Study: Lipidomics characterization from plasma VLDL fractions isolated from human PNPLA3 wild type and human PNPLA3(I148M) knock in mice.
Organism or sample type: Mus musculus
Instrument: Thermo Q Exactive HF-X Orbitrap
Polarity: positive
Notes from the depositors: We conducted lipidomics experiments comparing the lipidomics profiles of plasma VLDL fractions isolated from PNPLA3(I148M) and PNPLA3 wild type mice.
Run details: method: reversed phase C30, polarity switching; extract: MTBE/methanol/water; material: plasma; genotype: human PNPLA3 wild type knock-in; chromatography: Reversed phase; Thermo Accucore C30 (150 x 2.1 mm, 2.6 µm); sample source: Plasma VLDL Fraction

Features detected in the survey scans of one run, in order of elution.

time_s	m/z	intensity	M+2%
73	365.192	4.6e5	-
73	216.196	3.6e5	-
73	243.156	2.2e5	-
73	251.164	2.1e5	-
73	279.157	2.0e5	-
73	256.154	1.9e5	-
73	336.202	1.8e5	-
74	250.178	7.8e5	-
74	214.180	3.9e5	-
74	229.199	2.7e5	-
74	252.217	2.2e5	-
74	269.173	2.1e5	-
74	293.109	1.9e5	-
74	247.154	1.9e5	-
74	264.181	1.8e5	-
74	304.175	1.8e5	-
74	287.183	1.7e5	-
74	257.172	1.7e5	-
74	279.093	8.8e5	-
74	278.154	2.3e5	-
74	306.290	1.7e5	-
74	227.164	1.7e5	-
75	223.169	1.7e5	-
76	207.170	1.0e6	-
80	393.286	3.6e5	-
80	310.235	1.7e5	-
81	230.190	6.5e5	-
81	277.143	4.6e5	-
81	295.153	3.5e5	-
81	376.259	2.5e5	-
81	340.211	2.0e5	-
82	299.183	1.1e6	-
82	255.156	5.7e5	-
82	294.227	4.4e5	-
82	338.254	3.7e5	-
82	277.201	2.2e5	-
83	266.233	2.8e5	-
83	249.206	5.3e5	-
83	271.188	3.5e5	-
83	225.196	3.0e5	-
83	432.238	2.8e5	-
84	315.122	7.2e5	-
84	415.211	4.2e5	-
84	236.143	2.1e5	-
88	260.201	1.7e5	-
89	288.290	6.8e5	-
90	313.321	2.2e5	-
90	298.238	1.7e5	-
90	263.200	1.7e5	-
91	272.258	7.2e5	-
91	242.284	5.2e5	-
91	250.159	7.8e5	-
93	209.190	2.8e5	-
95	250.217	2.5e5	-
96	271.169	2.3e5	-
97	403.390	1.1e6	-
98	258.222	4.4e5	-
99	304.300	6.6e5	-
99	329.209	1.9e5	-
99	307.226	1.6e5	-
99	289.237	2.9e5	-
99	329.154	2.0e5	-
101	264.175	9.6e5	-
104	429.405	1.1e6	5
107	388.212	1.0e6	-
107	431.218	3.7e5	-
107	381.110	2.7e5	-
109	417.405	2.0e5	-
110	232.112	5.6e5	-
112	291.232	7.6e5	-
112	326.269	3.1e5	-
112	312.230	1.9e5	-
112	313.143	1.8e5	-
113	309.242	3.3e5	-
113	354.300	2.0e5	-
117	455.421	8.2e5	-
118	399.251	7.4e5	-
118	542.325	6.0e5	-
118	378.321	3.9e5	-
118	372.311	2.1e5	-
118	325.220	2.0e5	-
118	316.321	1.7e5	-
118	288.253	4.3e5	-
118	302.305	2.5e5	-
120	342.168	7.0e5	-
120	205.086	4.7e5	-
121	324.217	1.0e6	-
121	209.081	5.1e5	-
121	265.143	4.2e5	-
121	317.115	3.2e5	-
121	579.293	2.5e5	-
124	475.447	5.9e5	-
125	620.437	2.2e5	-
125	664.464	1.7e5	-
126	532.385	2.4e5	-
127	468.309	8.4e5	-
127	273.185	2.2e5	-
129	398.326	3.1e5	-
129	388.398	2.9e5	-
129	576.411	2.8e5	-
